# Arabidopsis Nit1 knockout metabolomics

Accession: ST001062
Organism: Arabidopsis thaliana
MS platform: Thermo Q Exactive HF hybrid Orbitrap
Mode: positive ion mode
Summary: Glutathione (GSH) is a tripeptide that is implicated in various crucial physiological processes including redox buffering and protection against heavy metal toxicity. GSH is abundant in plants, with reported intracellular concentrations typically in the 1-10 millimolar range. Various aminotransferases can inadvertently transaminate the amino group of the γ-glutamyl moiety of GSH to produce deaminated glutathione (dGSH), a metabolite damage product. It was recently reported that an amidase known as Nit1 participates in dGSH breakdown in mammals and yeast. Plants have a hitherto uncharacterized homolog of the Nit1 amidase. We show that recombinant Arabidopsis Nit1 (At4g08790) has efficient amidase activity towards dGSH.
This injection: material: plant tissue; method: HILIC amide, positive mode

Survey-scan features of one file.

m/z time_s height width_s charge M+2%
464.2131 149 1.1e6 7 1 -
369.1910 149 1.0e6 9 1 -
97.0649 149 9.8e5 3 - -
128.0707 149 9.6e5 11 - -
136.0618 149 9.4e5 10 - -
113.0234 149 4.9e6 3 - -
145.0496 149 2.6e6 8 - -
97.0286 149 2.2e6 6 - -
302.1600 149 2.1e6 8 - -
127.0391 149 1.5e6 11 - -
163.0602 149 1.4e6 8 - -
257.0658 149 1.1e6 5 1 -
297.0584 149 1.0e6 6 - -
275.0763 151 4.4e6 6 1 -
124.0870 151 9.3e5 3 - -
178.1340 152 2.2e6 3 - -
203.1579 152 6.3e6 2 1 -
135.0917 152 9.5e5 2 - -
130.0500 152 7.7e6 17 - -
285.0971 152 3.8e6 8 1 -
85.0285 152 2.0e6 8 - -
112.0394 152 1.4e6 12 - -
342.2126 152 1.2e6 6 - -
196.0640 153 8.3e6 2 1 -
123.0805 153 1.4e6 7 - -
408.5158 153 1.0e6 2 - -
161.1108 154 2.9e6 3 - -
192.0656 154 5.8e6 6 1 -
146.1176 154 4.1e6 3 - -
165.1275 154 3.1e6 6 1 -
425.1574 154 1.3e6 6 1 -
189.1275 154 2.4e6 6 1 -
107.0856 154 1.8e6 7 - -
183.1381 154 1.7e6 7 - -
125.0598 154 1.4e6 3 - -
147.1169 154 1.3e6 7 - -
149.0962 154 1.2e6 7 - -
375.3300 154 1.2e6 3 - -
167.1068 154 1.1e6 7 - -
234.1338 155 2.1e6 7 - -
205.1226 155 1.1e6 6 - -
144.9823 155 6.9e6 31 - -
237.1124 155 5.8e6 7 1 -
209.1538 155 4.6e6 12 - -
371.2067 155 4.2e6 6 1 -
359.1704 155 2.8e6 9 - -
81.0336 155 2.6e6 2 - -
442.1711 155 1.6e6 5 1 -
190.1075 155 1.5e6 5 - -
284.1131 155 1.5e6 6 - -
366.2125 155 1.4e6 8 - -
401.1559 155 1.1e6 5 - -
284.1859 157 1.1e6 3 - -
191.1432 157 6.0e6 16 1 -
133.1012 157 3.8e6 5 1 -
189.1421 157 2.1e6 2 - -
197.1174 158 2.5e6 12 1 -
137.0962 158 2.4e6 8 1 -
176.1469 158 2.2e6 2 - -
262.0713 158 9.6e5 9 - -
133.1013 159 1.9e6 3 - -
178.0898 159 1.7e6 6 1 -
306.1549 159 1.2e6 5 - -
299.0531 160 8.5e6 5 1 8
170.0813 160 2.9e6 5 - -
283.0791 160 2.9e6 5 1 -
288.1444 160 2.7e6 8 1 10
341.1711 160 2.6e6 7 - -
98.0602 160 1.4e6 5 - -
69.5293 160 1.4e6 5 - -
137.0598 160 1.2e6 6 - -
243.0861 160 9.8e5 5 1 -
100.0758 160 7.8e6 5 - -
132.1020 160 1.7e6 3 - -
123.0918 160 1.5e6 3 - -
387.2017 160 5.1e6 12 1 -
135.0917 161 2.4e6 3 - -
152.1071 162 1.3e6 3 - -
223.1331 163 4.3e6 10 1 -
103.0577 163 3.8e6 6 - -
80.1341 163 2.9e6 2 - -
114.0551 163 2.1e6 5 - -
132.0656 163 2.0e6 5 1 -
266.1601 163 1.6e6 7 1 -
280.1030 163 1.2e6 13 1 -
221.1175 163 1.1e6 8 - -
418.2075 164 6.9e6 6 - -
352.1506 164 3.4e6 7 1 -
192.0504 164 2.4e6 7 1 -
356.0631 164 1.9e6 5 1 -
239.1280 164 1.2e6 7 - -
88.1122 165 4.2e6 3 - -
296.1706 165 1.4e6 6 - -
419.2110 165 1.3e6 7 - -
100.0758 165 7.9e6 4 - -
355.0713 165 3.2e6 6 1 -
111.0918 165 1.7e6 11 - -
364.0877 166 3.9e6 8 1 -
156.1384 166 1.9e6 3 - -
92.0370 166 1.4e6 4 - -
